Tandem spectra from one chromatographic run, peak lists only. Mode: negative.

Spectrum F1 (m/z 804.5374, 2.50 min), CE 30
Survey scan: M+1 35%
(180.042 1);(303.242 3);(335.225 1);(335.237 1);(385.253 6);(418.256 1);(418.274 2);(436.283 5);(609.184 2);(716.423 1);(716.452 10);(730.552 8);(730.566 12);(752.517 7);(752.540 4);(752.569 6);(754.560 8);(754.592 3);(772.482 3);(772.503 13);(772.542 2);(804.535 100)

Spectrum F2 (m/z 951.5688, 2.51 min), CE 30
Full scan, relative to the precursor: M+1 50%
(915.596 1);(945.521 3);(945.559 1);(951.574 100)

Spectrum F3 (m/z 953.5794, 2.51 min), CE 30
(397.129 1);(635.360 1);(915.595 1);(951.544 1);(951.594 2);(953.582 100)

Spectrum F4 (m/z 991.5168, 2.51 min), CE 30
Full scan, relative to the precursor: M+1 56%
(275.197 1);(379.122 1);(397.131 1);(655.328 2);(673.341 1);(699.354 2);(931.539 3);(955.540 1);(991.516 100)

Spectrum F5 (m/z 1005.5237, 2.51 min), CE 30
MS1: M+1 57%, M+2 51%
(667.338 1);(681.351 1);(699.360 1);(958.551 1);(969.536 1);(991.524 15);(1005.531 100)

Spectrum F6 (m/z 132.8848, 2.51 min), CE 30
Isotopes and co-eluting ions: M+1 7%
(97.936 100)

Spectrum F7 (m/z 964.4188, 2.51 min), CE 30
(964.473 24);(964.567 100)

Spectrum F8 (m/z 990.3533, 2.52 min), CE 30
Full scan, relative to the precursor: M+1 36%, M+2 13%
(161.043 3);(275.195 12);(379.134 6);(397.127 14);(397.143 11);(398.141 12);(653.281 11);(673.341 100);(674.347 69);(930.507 33);(930.529 16)

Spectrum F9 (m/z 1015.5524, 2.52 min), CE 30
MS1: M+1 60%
(273.184 7);(301.184 1);(301.217 8);(379.121 2);(397.133 21);(397.155 1);(397.297 1);(415.143 4);(653.322 8);(671.301 2);(671.341 2);(681.340 9);(681.372 1);(699.354 100);(699.449 1);(955.533 39);(979.461 2)

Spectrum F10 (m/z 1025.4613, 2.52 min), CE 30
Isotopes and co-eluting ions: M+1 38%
(92.927 49);(94.925 12);(397.125 3);(699.361 4);(842.411 5);(965.600 15);(965.630 5);(989.458 15);(989.495 100);(1025.460 34)

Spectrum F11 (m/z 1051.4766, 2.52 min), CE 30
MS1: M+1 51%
(92.928 97);(94.922 18);(94.929 3);(991.461 18);(1015.488 100);(1015.557 14);(1021.966 23);(1025.599 14)

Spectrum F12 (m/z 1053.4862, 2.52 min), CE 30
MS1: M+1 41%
(92.926 9);(94.925 48);(94.979 3);(96.926 13);(993.497 13);(1017.508 100);(1017.546 47)

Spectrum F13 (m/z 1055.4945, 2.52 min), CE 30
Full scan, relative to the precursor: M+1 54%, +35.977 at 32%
(92.927 9);(94.924 63);(96.923 61);(124.991 21);(1017.531 79);(1019.486 29);(1055.490 100)

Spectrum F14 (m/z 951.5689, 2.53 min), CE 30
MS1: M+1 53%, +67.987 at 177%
(891.589 1);(913.593 1);(915.595 1);(947.496 1);(947.538 4);(948.546 1);(951.577 100)

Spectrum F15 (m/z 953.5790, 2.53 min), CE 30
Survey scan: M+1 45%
(915.639 2);(950.505 1);(950.556 1);(951.535 1);(951.578 4);(953.581 100)

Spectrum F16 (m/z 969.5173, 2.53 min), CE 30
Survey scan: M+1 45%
(969.523 100)

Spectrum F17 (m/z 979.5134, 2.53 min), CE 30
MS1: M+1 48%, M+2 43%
(397.134 1);(667.324 1);(673.318 1);(943.529 2);(975.526 1);(975.574 1);(975.586 1);(979.519 100)

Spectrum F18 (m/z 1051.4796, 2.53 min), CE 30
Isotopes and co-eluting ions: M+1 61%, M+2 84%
(92.927 100);(94.924 14);(759.284 17);(979.505 84);(979.562 8);(979.611 8);(995.499 8);(1013.460 12);(1015.473 35);(1015.512 74)

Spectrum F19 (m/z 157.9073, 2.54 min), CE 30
(61.988 100);(111.914 5)

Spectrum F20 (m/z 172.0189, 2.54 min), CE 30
(92.026 3);(107.036 18);(134.047 100);(136.051 1)

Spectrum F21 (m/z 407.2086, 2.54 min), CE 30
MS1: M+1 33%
(59.017 7);(190.057 100)

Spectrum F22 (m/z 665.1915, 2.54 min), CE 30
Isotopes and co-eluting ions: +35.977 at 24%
(199.129 4);(200.137 2);(300.953 4);(372.958 16);(390.971 10);(627.165 1);(627.189 4);(627.214 4);(627.229 1);(629.224 100)

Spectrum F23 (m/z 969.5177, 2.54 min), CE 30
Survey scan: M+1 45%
(969.522 100)

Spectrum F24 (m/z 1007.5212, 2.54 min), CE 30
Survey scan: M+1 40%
(969.524 100);(969.655 3);(1007.532 27)

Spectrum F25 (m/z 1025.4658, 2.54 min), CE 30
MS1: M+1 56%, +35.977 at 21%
(92.927 98);(94.921 12);(733.273 22);(965.626 6);(989.469 100);(989.503 25);(989.537 19);(1025.458 38)

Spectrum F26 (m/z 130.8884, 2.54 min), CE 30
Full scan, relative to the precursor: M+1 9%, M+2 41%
(130.889 100)

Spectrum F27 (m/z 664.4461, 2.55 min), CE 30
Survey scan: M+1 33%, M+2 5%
(199.131 27);(217.154 5);(350.162 3);(446.307 6);(464.309 27);(628.207 18);(628.241 18);(664.438 100)

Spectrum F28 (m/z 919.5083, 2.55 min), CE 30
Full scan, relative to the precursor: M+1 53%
(655.312 3);(916.567 1);(919.517 100)

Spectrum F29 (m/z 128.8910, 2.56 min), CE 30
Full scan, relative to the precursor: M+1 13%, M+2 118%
(42.000 2);(128.892 100)

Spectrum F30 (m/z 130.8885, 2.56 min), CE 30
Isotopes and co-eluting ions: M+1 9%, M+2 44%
(130.890 100)

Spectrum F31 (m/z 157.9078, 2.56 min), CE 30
(45.994 2);(61.989 100);(111.915 2);(125.928 2)

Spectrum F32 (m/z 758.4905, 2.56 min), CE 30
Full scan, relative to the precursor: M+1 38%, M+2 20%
(267.190 2);(706.414 3);(758.490 100)

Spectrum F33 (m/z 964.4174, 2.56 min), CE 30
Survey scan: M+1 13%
(397.126 26);(785.524 55);(931.543 100)

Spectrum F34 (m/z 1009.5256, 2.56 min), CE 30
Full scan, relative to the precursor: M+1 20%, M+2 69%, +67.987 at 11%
(964.548 6);(973.553 20);(1006.286 4);(1009.512 100)

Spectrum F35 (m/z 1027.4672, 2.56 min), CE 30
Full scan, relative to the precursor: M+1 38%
(92.928 17);(94.926 46);(132.884 7);(989.479 69);(991.447 36);(991.478 29);(991.511 100);(1009.537 7)

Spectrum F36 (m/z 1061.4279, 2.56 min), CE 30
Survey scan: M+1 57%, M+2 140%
(124.987 3);(128.891 100);(130.889 16);(150.883 16);(989.475 25);(1025.510 17);(1043.494 25);(1043.541 17)

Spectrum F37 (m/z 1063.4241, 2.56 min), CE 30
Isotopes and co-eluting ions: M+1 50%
(128.891 39);(130.888 100);(146.864 12);(991.450 25);(991.515 37);(1063.434 6)

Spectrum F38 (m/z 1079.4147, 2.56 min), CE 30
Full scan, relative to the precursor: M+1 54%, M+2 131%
(144.870 70);(146.868 85);(148.866 20);(1043.461 100);(1043.484 40)

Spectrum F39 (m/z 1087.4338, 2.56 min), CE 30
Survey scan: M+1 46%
(128.889 18);(128.896 61);(130.889 71);(146.862 19);(150.885 38);(154.873 10);(989.495 73);(991.467 73);(1015.497 74);(1049.419 75);(1051.430 100);(1069.538 76);(1087.421 51);(1087.449 51)

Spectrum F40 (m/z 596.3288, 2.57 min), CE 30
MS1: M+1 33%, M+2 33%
(218.104 28);(248.978 11);(283.246 31);(302.973 3);(327.227 50);(327.239 35);(508.333 9);(522.394 3);(546.316 22);(546.343 100)

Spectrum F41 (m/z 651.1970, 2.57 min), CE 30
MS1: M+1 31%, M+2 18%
(356.986 2);(358.983 13);(376.992 2);(397.146 6);(531.146 1);(531.162 4);(607.158 2);(607.190 7);(611.271 1);(613.227 43);(615.226 100);(643.146 6);(643.201 2)

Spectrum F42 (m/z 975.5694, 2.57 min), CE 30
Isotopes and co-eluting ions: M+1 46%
(397.129 1);(659.357 1);(677.378 1);(915.604 4);(915.639 1);(931.551 1);(939.595 1);(967.512 65);(972.445 1);(975.574 100)

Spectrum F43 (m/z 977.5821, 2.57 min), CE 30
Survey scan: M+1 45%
(661.366 1);(917.604 2);(941.490 1);(975.549 1);(975.585 2);(977.583 100)

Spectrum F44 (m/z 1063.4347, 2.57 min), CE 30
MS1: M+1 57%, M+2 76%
(124.991 5);(128.892 14);(128.901 6);(129.893 36);(130.891 100);(146.864 12);(977.558 23);(977.594 91);(977.639 8);(989.499 31);(1025.407 16);(1027.475 70);(1027.565 16);(1045.544 8)

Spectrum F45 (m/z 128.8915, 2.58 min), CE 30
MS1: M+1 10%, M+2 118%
(128.895 100)

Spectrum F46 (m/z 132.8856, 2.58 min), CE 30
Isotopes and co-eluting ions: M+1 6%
(97.936 21);(99.926 4);(132.887 100)

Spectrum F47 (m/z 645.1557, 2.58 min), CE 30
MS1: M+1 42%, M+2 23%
(503.172 1);(505.178 2);(521.292 1);(529.480 1);(531.166 46);(531.492 1);(532.159 2);(533.172 51);(535.205 2);(537.195 2);(549.164 1);(551.182 1);(563.191 5);(565.194 4);(575.147 1);(577.146 1);(607.180 27);(607.253 1);(609.189 39);(643.114 1);(645.161 100)

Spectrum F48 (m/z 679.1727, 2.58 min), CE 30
(366.336 1);(410.311 2);(502.160 3);(531.141 2);(531.171 2);(533.176 3);(565.107 3);(565.138 4);(565.205 2);(567.122 13);(597.151 3);(599.142 4);(609.191 3);(611.102 2);(629.408 2);(629.431 4);(641.146 20);(643.147 16);(643.203 100);(643.262 3);(645.135 3);(645.159 6)

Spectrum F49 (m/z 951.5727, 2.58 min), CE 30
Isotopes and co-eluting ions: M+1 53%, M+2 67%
(659.374 1);(915.601 1);(951.582 100)

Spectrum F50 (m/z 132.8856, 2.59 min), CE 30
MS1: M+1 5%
(97.933 100)

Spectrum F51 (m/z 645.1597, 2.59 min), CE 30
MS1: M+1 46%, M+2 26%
(503.167 2);(505.174 1);(507.186 1);(531.165 48);(532.166 1);(533.170 55);(535.193 1);(537.187 1);(537.209 1);(549.171 1);(551.175 1);(563.188 4);(563.239 1);(565.191 5);(575.152 1);(577.161 1);(607.183 32);(609.155 2);(609.184 34);(643.153 1);(645.161 100)

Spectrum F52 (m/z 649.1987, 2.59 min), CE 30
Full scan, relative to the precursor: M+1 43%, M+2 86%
(356.987 12);(374.994 2);(535.177 3);(577.230 1);(611.161 1);(611.193 3);(613.227 100);(613.283 1);(645.165 3)

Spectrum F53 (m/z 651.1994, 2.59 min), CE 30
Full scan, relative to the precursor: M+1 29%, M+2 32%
(356.993 5);(358.987 10);(374.998 2);(577.239 3);(613.221 41);(613.306 1);(615.227 100);(615.309 3)

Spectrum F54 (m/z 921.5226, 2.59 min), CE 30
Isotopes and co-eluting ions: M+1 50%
(415.142 1);(861.554 1);(883.530 1);(883.565 1);(885.552 1);(921.527 100)

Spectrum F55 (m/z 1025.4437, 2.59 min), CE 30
(92.927 24);(315.182 18);(397.140 72);(415.149 34);(921.503 90);(921.527 100);(971.510 46);(971.522 31);(989.474 98);(989.499 41);(989.532 31)

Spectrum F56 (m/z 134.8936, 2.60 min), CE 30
(41.018 1);(65.015 21);(66.011 4);(66.019 12);(68.034 8);(69.031 2);(80.024 2);(92.026 13);(93.030 33);(97.927 3);(97.935 1);(99.927 60);(106.026 5);(107.036 29);(108.039 100);(133.038 1);(134.896 46)

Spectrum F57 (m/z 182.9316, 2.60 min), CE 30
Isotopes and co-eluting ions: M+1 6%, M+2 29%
(45.997 2);(61.989 100);(94.982 15);(96.959 9);(109.019 10);(152.925 27)

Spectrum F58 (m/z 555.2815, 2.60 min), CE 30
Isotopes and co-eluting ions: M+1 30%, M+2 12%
(225.007 1);(555.284 100)

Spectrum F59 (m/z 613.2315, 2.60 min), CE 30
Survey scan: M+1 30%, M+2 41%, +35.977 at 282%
(225.001 1);(356.988 10);(374.999 3);(553.524 2);(555.284 100);(555.327 3);(577.229 2);(577.248 1);(613.235 19)

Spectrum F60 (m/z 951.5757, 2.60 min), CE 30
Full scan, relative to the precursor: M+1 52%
(915.591 1);(947.540 2);(951.580 100)

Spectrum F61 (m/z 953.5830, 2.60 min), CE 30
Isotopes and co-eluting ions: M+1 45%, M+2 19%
(661.370 1);(915.595 1);(917.619 1);(951.527 1);(951.577 3);(953.584 100)

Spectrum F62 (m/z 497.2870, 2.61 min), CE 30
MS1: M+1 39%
(248.977 9);(269.246 88);(283.266 100);(479.282 39)

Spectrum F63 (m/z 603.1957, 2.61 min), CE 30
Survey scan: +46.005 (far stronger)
(210.941 14);(230.959 14);(267.003 23);(284.970 16);(285.978 32);(302.982 16);(302.996 77);(304.989 8);(488.310 31);(529.240 43);(531.225 11);(567.195 33);(567.228 100);(576.333 45)

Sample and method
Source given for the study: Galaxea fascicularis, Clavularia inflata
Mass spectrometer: ABI Sciex 6600 TripleTOF
Study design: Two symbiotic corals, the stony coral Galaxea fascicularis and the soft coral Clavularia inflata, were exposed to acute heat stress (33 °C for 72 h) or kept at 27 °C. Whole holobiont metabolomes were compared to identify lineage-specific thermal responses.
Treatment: heat stress (33 °C)
Method: HILIC, negative mode
Time: 72 h
Material: whole coral holobiont
Data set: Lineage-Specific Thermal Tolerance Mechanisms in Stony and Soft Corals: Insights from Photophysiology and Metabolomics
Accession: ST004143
